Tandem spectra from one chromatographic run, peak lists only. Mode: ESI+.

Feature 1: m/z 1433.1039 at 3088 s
vs [50-100%] | 703.7478, 730.7495, 913.8429
m [5-20%] | 744.8645
w [0-5%] | 717.8625

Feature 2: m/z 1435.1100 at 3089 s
vs [50-100%] | 704.7974, 730.7711, 731.7659, 913.8745, 914.8710
s [20-50%] | 703.7853, 915.8585
m [5-20%] | 705.8077, 732.7860, 744.8054, 745.7716

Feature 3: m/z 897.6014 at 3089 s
vs [50-100%] | 780.8168, 879.9318
s [20-50%] | 703.8907, 756.8386, 784.9548
m [5-20%] | 260.2308, 559.6247, 616.7845, 629.4171, 637.8411, 667.9703, 803.8700, 868.1410, 880.9988

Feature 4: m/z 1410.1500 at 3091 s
vs [50-100%] | 184.0733
s [20-50%] | 185.0769
m [5-20%] | 186.0776
w [0-5%] | 124.9998

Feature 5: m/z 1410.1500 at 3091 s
vs [50-100%] | 704.8046, 705.7908, 706.8057, 888.9044, 889.9177
s [20-50%] | 703.8328, 887.9224
m [5-20%] | 707.7933, 886.9392, 890.9183
w [0-5%] | 687.7904, 718.8414, 720.9054

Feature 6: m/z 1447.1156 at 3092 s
vs [50-100%] | 703.8100, 744.7880, 927.8673
m [5-20%] | 758.8315

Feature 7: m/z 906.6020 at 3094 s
vs [50-100%] | 429.3098, 577.5306, 872.0931, 889.0231, 889.8927
s [20-50%] | 262.1547, 505.6095, 640.8126, 682.8208, 733.9016, 774.8191, 820.2327, 826.9891, 875.0493

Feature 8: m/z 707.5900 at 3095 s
vs [50-100%] | 184.0733
s [20-50%] | 185.0769, 186.0776
m [5-20%] | 187.0810

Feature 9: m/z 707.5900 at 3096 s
vs [50-100%] | 184.0965, 185.1165
s [20-50%] | 186.1324, 688.7795
m [5-20%] | 187.1150, 689.7554

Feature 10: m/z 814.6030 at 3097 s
vs [50-100%] | 629.8610
s [20-50%] | 184.2225, 796.9243
m [5-20%] | 603.7036, 627.8424, 628.9492, 630.7001, 702.9338, 756.7865
w [0-5%] | 672.5934, 754.7781, 755.9526, 783.0933, 797.7631

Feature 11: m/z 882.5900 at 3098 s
vs [50-100%] | 864.9663
s [20-50%] | 823.7832
m [5-20%] | 284.1783, 304.2673, 308.2526, 383.4368, 577.9043, 586.6911, 627.8627, 696.7556, 752.7844, 784.8569, 864.3262, 865.9342

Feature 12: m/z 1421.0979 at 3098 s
vs [50-100%] | 703.7739, 718.7186, 901.8154
m [5-20%] | 717.8092, 732.7526

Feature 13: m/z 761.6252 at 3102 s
vs [50-100%] | 184.2170, 576.7289
m [5-20%] | 282.7619, 337.8124, 356.1569, 433.9485, 497.4925, 508.6883, 515.0007, 516.7792, 577.9073, 585.5720, 702.7915, 703.9857

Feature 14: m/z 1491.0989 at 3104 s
vs [50-100%] | 703.8827, 786.8817, 787.8699, 788.8658, 969.9445, 971.0026, 971.9745
s [20-50%] | 704.7952, 730.7305, 734.8879, 756.8744, 758.8832, 760.8867
m [5-20%] | 731.6737

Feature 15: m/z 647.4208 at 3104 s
vs [50-100%] | 535.2972, 591.3600, 647.4226
m [5-20%] | 479.2347

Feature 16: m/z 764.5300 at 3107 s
vs [50-100%] | 579.7711
s [20-50%] | 578.7670
m [5-20%] | 577.7450, 623.7056, 706.8473

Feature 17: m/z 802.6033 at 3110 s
vs [50-100%] | 184.1137, 603.7711, 743.7172, 784.9397
s [20-50%] | 617.7892
m [5-20%] | 503.5592, 504.5837, 647.6439, 690.7635, 742.9490, 744.8005, 766.9744, 768.8362, 770.8309

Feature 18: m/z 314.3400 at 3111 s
vs [50-100%] | 297.3473
m [5-20%] | 69.0253, 129.1395, 141.1207, 161.1599, 182.1109, 196.1996, 254.2544, 261.2726, 282.1227, 286.7054
w [0-5%] | 165.1959, 298.0440

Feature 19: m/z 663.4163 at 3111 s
vs [50-100%] | 551.2737, 551.3430, 607.3470
s [20-50%] | 493.2499, 495.2170, 495.2719, 663.4144
m [5-20%] | 305.0933, 361.1564, 439.2039, 511.2604, 549.3131, 605.3749, 607.4280

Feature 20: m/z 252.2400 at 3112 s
vs [50-100%] | 180.9244
m [5-20%] | 234.2932

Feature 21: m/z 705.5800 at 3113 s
vs [50-100%] | 184.0731
s [20-50%] | 185.0767
m [5-20%] | 186.0773

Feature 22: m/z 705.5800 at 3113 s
vs [50-100%] | 184.1380
s [20-50%] | 185.1224, 687.7698
m [5-20%] | 186.1011

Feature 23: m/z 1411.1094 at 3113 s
vs [50-100%] | 706.7766
m [5-20%] | 704.8268, 705.9016, 707.8165, 720.7753, 889.8241, 890.9067, 891.9058
w [0-5%] | 708.8354, 1353.4556

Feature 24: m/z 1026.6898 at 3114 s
vs [50-100%] | 540.7017
s [20-50%] | 522.7283, 702.6544, 864.8325
m [5-20%] | 863.9316
w [0-5%] | 1009.0183

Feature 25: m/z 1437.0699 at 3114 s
vs [50-100%] | 706.7922, 730.7706
s [20-50%] | 707.7640, 731.7658
m [5-20%] | 720.7974, 721.8081, 744.7817, 913.8309, 1377.3669
w [0-5%] | 706.0870, 745.7682, 889.8304, 914.9163, 1378.4602

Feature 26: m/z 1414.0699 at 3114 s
vs [50-100%] | 706.8008, 707.7476
s [20-50%] | 708.7362
m [5-20%] | 720.7574, 721.7896, 890.8595
w [0-5%] | 722.7593, 889.8696, 1354.3566

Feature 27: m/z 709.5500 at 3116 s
vs [50-100%] | 184.1811
s [20-50%] | 185.1260
m [5-20%] | 186.1457

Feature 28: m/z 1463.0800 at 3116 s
vs [50-100%] | 706.7556, 756.7738
s [20-50%] | 707.7654, 757.7829
m [5-20%] | 720.8431, 731.7659, 770.8306, 771.8445, 889.8365, 939.8632
w [0-5%] | 721.8553, 732.7776, 1403.3335, 1404.3840

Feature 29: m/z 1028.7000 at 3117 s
vs [50-100%] | 540.6954, 541.8055, 542.8099, 866.8678
s [20-50%] | 524.7681, 703.8748, 704.8468, 865.9384
m [5-20%] | 522.7262, 523.7782, 702.7024, 864.9041, 1010.4999, 1011.1467

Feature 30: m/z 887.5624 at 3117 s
vs [50-100%] | 184.0731
m [5-20%] | 131.1556, 247.7450, 269.2267, 283.0197, 341.3055, 815.4156, 834.1656
w [0-5%] | 100.0727, 119.0666, 287.2331, 547.4187, 740.1584, 881.0560

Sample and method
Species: Homo sapiens
Acquired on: LTQ Orbitrap Velos
Run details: material: primary human airway epithelial cells; time: 24 h; method: lipidomics LC-MS/MS positive mode, HSS T3 column, LTQ Orbitrap Velos; treatment: icMERS-CoV infection
Dataset: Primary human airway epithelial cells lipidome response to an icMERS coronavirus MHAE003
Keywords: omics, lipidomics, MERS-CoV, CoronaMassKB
